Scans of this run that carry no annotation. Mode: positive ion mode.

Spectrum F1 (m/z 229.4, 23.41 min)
  229.2 = 973
  211.8 = 52
  211.1 = 420
  210.5 = 212
  209.2 = 999
  204.9 = 80
  200.8 = 92

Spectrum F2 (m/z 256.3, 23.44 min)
  239.0 = 130
  237.9 = 60
  237.1 = 999
  236.1 = 201
  219.0 = 244
  215.1 = 211
  213.0 = 37
  209.9 = 31
  208.9 = 63
  201.0 = 103
  200.1 = 136

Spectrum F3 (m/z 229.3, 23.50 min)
  229.1 = 999
  213.1 = 125
  212.2 = 17
  211.1 = 330
  210.2 = 257
  209.2 = 257

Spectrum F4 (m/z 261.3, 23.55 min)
  251.0 = 302
  249.0 = 79
  245.0 = 92
  244.2 = 120
  243.2 = 999
  241.9 = 53
  241.4 = 79
  241.1 = 647
  232.2 = 349
  231.2 = 374
  230.1 = 67
  219.1 = 69
  217.2 = 348
  216.0 = 164
  215.1 = 372
  213.1 = 44
  205.1 = 193
  203.0 = 212
  202.3 = 94

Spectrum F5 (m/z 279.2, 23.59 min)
  262.0 = 111
  261.2 = 149
  260.1 = 100
  259.2 = 112
  258.1 = 92
  243.1 = 47
  241.2 = 152
  231.2 = 99
  221.2 = 54
  219.9 = 99
  219.1 = 999
  207.4 = 46
  205.1 = 43
  204.2 = 98
  202.3 = 33
  201.0 = 514

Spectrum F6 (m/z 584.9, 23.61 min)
  568.4 = 35
  567.3 = 123
  373.1 = 130
  372.1 = 215
  371.5 = 88
  371.2 = 999
  353.2 = 51
  265.1 = 32

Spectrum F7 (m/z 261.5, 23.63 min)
  260.0 = 282
  243.9 = 427
  243.1 = 891
  241.1 = 999
  231.0 = 159
  229.0 = 35
  224.8 = 478
  219.1 = 649
  215.0 = 175
  213.9 = 126
  203.1 = 38

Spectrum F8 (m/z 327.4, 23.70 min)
  311.1 = 470
  309.2 = 354
  308.5 = 499
  307.1 = 541
  305.5 = 767
  295.2 = 739
  293.9 = 84
  293.2 = 685
  291.3 = 298
  289.2 = 205
  283.2 = 257
  278.9 = 74
  277.0 = 325
  271.2 = 402
  270.2 = 118
  269.1 = 170
  267.0 = 158
  266.3 = 99
  249.2 = 241
  239.1 = 343
  238.1 = 766
  237.1 = 827
  234.2 = 336
  233.0 = 315
  229.2 = 183
  221.1 = 296
  209.1 = 999
  201.2 = 127

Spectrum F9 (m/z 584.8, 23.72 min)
  567.1 = 255
  371.8 = 75
  371.2 = 999
  266.0 = 169
  221.1 = 112

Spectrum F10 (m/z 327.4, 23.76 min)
  309.4 = 597
  308.2 = 581
  307.4 = 959
  293.1 = 277
  284.0 = 183
  279.1 = 43
  278.5 = 406
  273.2 = 369
  269.2 = 285
  268.0 = 137
  256.9 = 62
  254.9 = 229
  253.3 = 54
  241.2 = 229
  239.0 = 285
  238.1 = 141
  237.1 = 999
  235.0 = 303
  229.1 = 204
  221.0 = 113
  215.0 = 257
  207.1 = 580

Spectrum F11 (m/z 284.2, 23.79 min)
  267.9 = 359
  267.1 = 477
  266.4 = 766
  265.4 = 96
  265.2 = 999
  264.3 = 240
  257.0 = 61
  254.4 = 471
  247.2 = 548
  243.0 = 623
  241.1 = 330
  240.3 = 324
  239.3 = 79
  237.3 = 447
  236.1 = 213
  231.0 = 151
  226.9 = 45
  226.1 = 71
  224.9 = 132
  223.2 = 400
  219.2 = 130
  214.1 = 149
  213.1 = 515
  212.2 = 114
  211.0 = 846
  207.1 = 85
  200.8 = 32

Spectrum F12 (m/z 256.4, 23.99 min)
  240.1 = 44
  237.0 = 999
  228.7 = 46
  218.9 = 68
  214.1 = 139
  200.2 = 116

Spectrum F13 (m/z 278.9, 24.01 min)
  263.1 = 201
  261.1 = 140
  259.1 = 54
  245.2 = 56
  222.1 = 41
  221.0 = 107
  219.9 = 42
  218.9 = 999
  200.9 = 152

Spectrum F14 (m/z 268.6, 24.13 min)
  268.3 = 71
  253.6 = 55
  251.1 = 78
  250.1 = 122
  249.2 = 204
  248.1 = 141
  247.2 = 150
  241.0 = 64
  239.1 = 186
  237.1 = 999
  233.1 = 434
  231.2 = 61
  230.1 = 188
  221.0 = 56
  210.9 = 152
  209.1 = 163
  203.2 = 51

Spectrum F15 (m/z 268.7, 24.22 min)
  269.0 = 55
  268.3 = 356
  257.2 = 88
  256.3 = 38
  255.1 = 96
  251.0 = 150
  250.1 = 84
  249.1 = 469
  248.1 = 413
  247.1 = 145
  245.8 = 125
  239.1 = 160
  237.1 = 999
  233.0 = 153
  231.1 = 66
  227.0 = 239
  223.0 = 41
  221.4 = 60
  220.1 = 58
  219.2 = 58
  214.9 = 61
  213.2 = 185
  211.9 = 152
  210.9 = 84
  210.1 = 65
  209.1 = 610
  208.0 = 80
  203.0 = 42

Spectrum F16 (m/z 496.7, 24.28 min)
  480.1 = 216
  479.2 = 770
  284.1 = 115
  283.1 = 999

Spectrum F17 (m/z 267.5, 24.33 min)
  252.1 = 294
  250.1 = 663
  249.1 = 999
  247.5 = 121
  247.2 = 919
  237.0 = 669
  235.2 = 128
  233.0 = 337
  231.2 = 816
  229.1 = 328
  225.0 = 53
  223.9 = 278
  223.1 = 54
  220.8 = 84
  211.1 = 584
  210.1 = 143
  209.2 = 193
  208.1 = 395
  206.0 = 47
  205.1 = 109

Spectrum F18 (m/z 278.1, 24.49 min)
  266.9 = 31
  263.0 = 77
  261.2 = 282
  260.1 = 107
  259.1 = 139
  258.1 = 126
  257.1 = 208
  248.1 = 89
  243.0 = 542
  241.0 = 147
  239.0 = 103
  234.8 = 105
  233.2 = 149
  231.1 = 57
  228.1 = 119
  219.0 = 999
  218.0 = 78
  205.0 = 104
  203.2 = 45
  200.9 = 281

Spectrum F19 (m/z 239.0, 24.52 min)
  225.1 = 30
  221.2 = 826
  220.2 = 142
  219.2 = 999
  209.1 = 311

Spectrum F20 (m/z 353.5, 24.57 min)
  350.9 = 98
  341.5 = 31
  341.1 = 272
  340.1 = 58
  335.9 = 53
  335.2 = 708
  334.1 = 39
  333.3 = 251
  332.5 = 182
  331.7 = 272
  330.9 = 202
  330.1 = 999
  329.3 = 700
  327.9 = 50
  323.0 = 141
  317.4 = 54
  313.3 = 198
  305.1 = 43
  255.1 = 92
  252.4 = 110
  231.8 = 31
  231.1 = 599
  223.0 = 642
  217.2 = 38
  216.1 = 133

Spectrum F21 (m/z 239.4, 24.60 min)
  221.2 = 999
  220.1 = 49
  219.3 = 122
  209.1 = 256

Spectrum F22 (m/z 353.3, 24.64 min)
  335.1 = 298
  334.2 = 48
  333.3 = 86
  332.6 = 177
  331.2 = 84
  330.6 = 96
  330.1 = 685
  329.3 = 999
  317.5 = 135
  315.7 = 44
  313.4 = 60
  309.1 = 126
  307.0 = 86
  299.3 = 69
  245.4 = 40
  244.8 = 38
  239.1 = 134
  234.5 = 64
  231.1 = 167
  224.0 = 45
  222.8 = 46
  221.1 = 94
  216.7 = 39
  209.3 = 41
  207.2 = 152

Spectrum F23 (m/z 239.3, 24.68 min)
  222.1 = 61
  221.1 = 999
  219.1 = 159
  209.1 = 100
  207.1 = 153
  205.1 = 53
  201.2 = 323

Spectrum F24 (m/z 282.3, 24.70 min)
  265.2 = 724
  264.3 = 51
  263.2 = 30
  248.2 = 64
  247.2 = 999
  219.0 = 169
  212.1 = 39
  205.1 = 35

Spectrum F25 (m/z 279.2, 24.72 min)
  272.7 = 69
  265.1 = 31
  261.3 = 137
  259.2 = 150
  258.2 = 38
  247.2 = 33
  243.1 = 149
  232.7 = 69
  221.1 = 50
  220.0 = 49
  219.0 = 999
  217.1 = 78
  206.9 = 34
  205.1 = 92
  201.0 = 106

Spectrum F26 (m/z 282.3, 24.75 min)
  266.2 = 155
  265.2 = 958
  248.2 = 133
  247.2 = 999
  219.1 = 52
  205.1 = 38

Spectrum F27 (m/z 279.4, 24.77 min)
  268.3 = 61
  266.2 = 164
  263.1 = 36
  261.1 = 234
  260.1 = 200
  259.0 = 116
  248.2 = 498
  245.1 = 44
  243.3 = 50
  240.9 = 70
  234.0 = 37
  231.8 = 64
  223.1 = 75
  221.8 = 35
  221.1 = 46
  220.1 = 94
  219.7 = 149
  219.0 = 999
  217.1 = 58
  203.0 = 88
  200.9 = 118

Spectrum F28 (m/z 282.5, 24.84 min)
  266.2 = 121
  265.2 = 776
  248.2 = 84
  247.2 = 999
  209.2 = 41

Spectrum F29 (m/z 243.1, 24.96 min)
  243.2 = 271
  226.1 = 58
  225.1 = 176
  224.3 = 145
  223.2 = 999
  221.9 = 47
  221.1 = 43
  214.4 = 62
  209.1 = 32
  206.2 = 72
  205.1 = 420

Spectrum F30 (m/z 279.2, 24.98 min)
  266.2 = 144
  265.2 = 89
  262.2 = 112
  261.2 = 704
  260.1 = 148
  259.2 = 113
  258.1 = 49
  256.2 = 43
  248.2 = 215
  247.2 = 184
  245.2 = 72
  243.3 = 62
  243.0 = 425
  241.2 = 74
  234.9 = 53
  234.3 = 44
  233.2 = 999
  232.1 = 45
  231.2 = 109
  221.2 = 178
  220.3 = 39
  219.0 = 926
  215.2 = 60
  213.0 = 151
  210.2 = 44
  205.1 = 81
  203.2 = 42
  201.0 = 448

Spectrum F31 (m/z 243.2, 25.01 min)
  243.1 = 427
  226.1 = 97
  225.2 = 108
  224.1 = 100
  223.1 = 863
  216.0 = 64
  215.2 = 41
  211.1 = 57
  207.2 = 54
  205.1 = 999

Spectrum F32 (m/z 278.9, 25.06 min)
  261.2 = 483
  260.1 = 75
  259.1 = 124
  258.1 = 40
  249.2 = 43
  243.2 = 107
  233.2 = 117
  220.9 = 36
  219.1 = 999
  217.2 = 117
  206.2 = 68
  205.1 = 43
  201.0 = 267

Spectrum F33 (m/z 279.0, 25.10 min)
  272.6 = 44
  262.9 = 122
  261.2 = 44
  260.6 = 62
  260.1 = 146
  259.1 = 53
  258.1 = 188
  249.2 = 85
  245.3 = 31
  243.1 = 48
  235.2 = 152
  233.1 = 167
  221.0 = 186
  220.3 = 38
  219.9 = 117
  219.0 = 999
  213.2 = 44
  209.0 = 71
  208.0 = 40
  203.1 = 101
  201.1 = 293

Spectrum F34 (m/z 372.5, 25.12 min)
  354.8 = 30
  354.4 = 154
  312.2 = 124
  311.2 = 999
  309.1 = 40
  266.7 = 35
  264.9 = 35

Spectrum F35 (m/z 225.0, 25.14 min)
  225.1 = 39
  213.2 = 64
  207.9 = 918
  207.1 = 999
  206.1 = 131
  205.2 = 383

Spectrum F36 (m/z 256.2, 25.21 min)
  244.1 = 105
  239.0 = 160
  238.0 = 138
  237.2 = 999
  236.1 = 388
  228.9 = 31
  226.2 = 65
  224.9 = 95
  221.2 = 65
  220.1 = 46
  219.1 = 186
  218.5 = 32
  213.9 = 30
  213.0 = 230
  211.0 = 74
  210.1 = 47
  200.9 = 33

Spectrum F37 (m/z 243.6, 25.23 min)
  227.0 = 589
  226.2 = 448
  225.1 = 310
  224.1 = 272
  223.1 = 999
  216.0 = 819
  215.0 = 351
  213.9 = 145
  209.2 = 243
  208.0 = 232
  207.2 = 351
  204.9 = 518
  202.1 = 66
  201.2 = 624

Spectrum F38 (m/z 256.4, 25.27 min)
  244.9 = 35
  243.2 = 55
  239.5 = 79
  239.1 = 562
  238.2 = 600
  237.2 = 999
  236.4 = 300
  229.2 = 123
  226.9 = 338
  220.2 = 302
  219.5 = 61
  219.0 = 847
  218.1 = 54
  215.1 = 144
  214.2 = 566
  213.2 = 295
  211.1 = 491
  209.6 = 75
  209.1 = 333
  200.9 = 129

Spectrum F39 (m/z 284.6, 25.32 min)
  267.2 = 34
  266.2 = 159
  265.2 = 999
  264.2 = 31
  248.2 = 127
  247.2 = 996
  240.1 = 45
  219.2 = 37
  212.1 = 32

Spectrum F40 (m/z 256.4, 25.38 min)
  239.2 = 39
  238.1 = 294
  237.2 = 999
  236.1 = 54
  234.6 = 65
  229.1 = 96
  228.1 = 109
  227.0 = 98
  226.2 = 73
  223.2 = 92
  221.2 = 49
  220.2 = 71
  219.2 = 257
  215.1 = 96
  211.0 = 209
  208.2 = 35
  203.2 = 118
  202.2 = 83
  200.1 = 207

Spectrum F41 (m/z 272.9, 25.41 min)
  255.2 = 999
  254.2 = 660
  252.6 = 66
  242.9 = 103
  241.1 = 78
  240.2 = 108
  235.0 = 45
  232.2 = 34
  228.1 = 196
  227.0 = 40
  225.0 = 38
  218.2 = 45
  217.0 = 177
  215.0 = 266
  214.0 = 168
  213.3 = 205
  213.0 = 445
  212.2 = 155
  201.8 = 74

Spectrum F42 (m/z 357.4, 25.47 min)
  340.3 = 59
  339.6 = 50
  339.3 = 999
  283.2 = 689
  266.2 = 78
  265.2 = 845
  248.2 = 32
  247.3 = 249

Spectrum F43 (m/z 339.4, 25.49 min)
  321.4 = 165
  319.2 = 34
  303.3 = 57
  283.2 = 94
  266.1 = 55
  265.2 = 999
  247.2 = 585
  205.2 = 36

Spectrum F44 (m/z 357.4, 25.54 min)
  340.2 = 105
  339.2 = 999
  283.2 = 502
  266.2 = 47
  265.2 = 817
  247.3 = 227

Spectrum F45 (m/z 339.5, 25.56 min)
  321.3 = 187
  304.3 = 39
  303.3 = 108
  283.2 = 149
  266.2 = 92
  265.2 = 999
  248.2 = 118
  247.2 = 643
  209.0 = 56

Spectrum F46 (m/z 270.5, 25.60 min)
  251.2 = 317
  250.2 = 83
  241.1 = 67
  238.2 = 413
  237.1 = 892
  219.1 = 101
  214.1 = 999
  210.9 = 50
  210.0 = 115
  200.1 = 406

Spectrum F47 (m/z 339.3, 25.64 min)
  323.5 = 128
  322.2 = 134
  321.3 = 999
  320.4 = 56
  319.1 = 55
  305.2 = 56
  303.2 = 539
  294.3 = 45
  283.6 = 47
  283.1 = 102
  282.3 = 37
  279.2 = 33
  265.2 = 397
  247.2 = 258
  245.1 = 77
  243.0 = 74
  238.9 = 33
  235.2 = 46
  231.0 = 49
  225.0 = 60
  223.2 = 69
  208.7 = 97
  206.1 = 150

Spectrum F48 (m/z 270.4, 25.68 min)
  252.2 = 125
  251.2 = 318
  248.2 = 157
  242.6 = 37
  240.2 = 133
  238.0 = 61
  237.1 = 999
  236.0 = 111
  233.0 = 109
  224.2 = 236
  223.3 = 116
  214.2 = 246
  212.9 = 114
  210.9 = 288
  209.0 = 302
  204.9 = 107
  201.1 = 64
  200.1 = 53

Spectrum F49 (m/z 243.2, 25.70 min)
  243.2 = 999
  226.1 = 568
  225.1 = 200
  224.3 = 715
  223.2 = 462
  220.0 = 103
  216.1 = 249
  212.9 = 34
  211.9 = 161
  207.1 = 525
  206.3 = 178
  205.1 = 661
  201.1 = 335

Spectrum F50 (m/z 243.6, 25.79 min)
  243.4 = 87
  227.0 = 345
  225.9 = 73
  225.1 = 71
  224.1 = 175
  223.0 = 999
  217.0 = 173
  213.2 = 57
  209.0 = 201
  207.0 = 44
  206.2 = 238
  201.1 = 385

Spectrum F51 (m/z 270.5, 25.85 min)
  269.0 = 88
  258.1 = 100
  254.4 = 130
  253.2 = 243
  252.7 = 385
  251.1 = 999
  249.7 = 41
  248.9 = 113
  240.1 = 285
  238.1 = 417
  237.0 = 572
  236.2 = 56
  234.2 = 188
  233.1 = 169
  232.2 = 90
  228.2 = 425
  221.2 = 38
  214.2 = 174
  213.1 = 73
  212.2 = 108
  209.0 = 484
  207.1 = 32
  200.1 = 437

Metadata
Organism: Glutamicibacter arilaitensis
MS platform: impact
Run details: medium: 10% liquid cheese curd medium; strain: JB182; treatment: untreated (no desferrioxamine); setting: large scale culture
Study: fractionated extractions JB182 qTOF Fractions D E F
